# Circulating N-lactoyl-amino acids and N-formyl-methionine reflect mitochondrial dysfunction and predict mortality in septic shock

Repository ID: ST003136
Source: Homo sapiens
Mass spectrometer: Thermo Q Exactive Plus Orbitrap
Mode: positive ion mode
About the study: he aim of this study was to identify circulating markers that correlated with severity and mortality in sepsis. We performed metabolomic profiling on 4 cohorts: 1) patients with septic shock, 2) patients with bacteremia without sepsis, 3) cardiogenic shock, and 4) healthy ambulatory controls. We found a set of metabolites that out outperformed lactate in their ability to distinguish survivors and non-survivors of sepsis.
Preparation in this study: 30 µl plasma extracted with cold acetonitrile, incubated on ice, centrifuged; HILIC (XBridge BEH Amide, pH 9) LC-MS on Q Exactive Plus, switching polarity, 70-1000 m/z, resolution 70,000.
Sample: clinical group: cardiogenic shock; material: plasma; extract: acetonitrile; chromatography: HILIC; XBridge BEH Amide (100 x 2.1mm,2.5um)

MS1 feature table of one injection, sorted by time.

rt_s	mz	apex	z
211	165.076	1.3e5	-
211	206.102	1.3e5	-
211	638.329	1.3e5	-
211	188.092	9.5e4	-
211	361.274	9.4e4	-
211	404.301	9.2e4	-
211	315.134	9.1e4	-
211	247.133	7.6e4	-
211	319.104	6.0e4	-
212	377.145	2.4e5	1
212	240.071	2.2e5	-
212	79.450	1.4e5	-
212	445.054	1.2e5	-
212	581.309	1.0e5	-
212	110.071	8.3e4	-
212	599.319	8.1e4	-
212	205.034	6.8e4	-
213	258.170	1.1e6	1
213	126.066	1.1e6	1
213	102.128	8.7e5	1
213	154.072	4.6e5	-
213	579.293	2.3e5	-
213	597.303	2.0e5	-
213	207.049	1.2e5	-
213	285.027	1.2e5	-
213	120.011	1.2e5	-
213	581.239	8.5e4	-
213	337.274	5.8e4	-
213	582.245	5.5e4	-
215	91.054	8.2e5	-
215	150.113	8.1e5	-
215	298.114	5.8e5	1
215	133.032	3.5e5	-
215	485.268	2.9e5	-
215	589.302	2.3e5	1
215	303.170	1.9e5	1
215	99.044	1.3e5	-
215	206.045	1.0e5	-
215	182.052	6.7e4	-
215	103.021	5.8e4	-
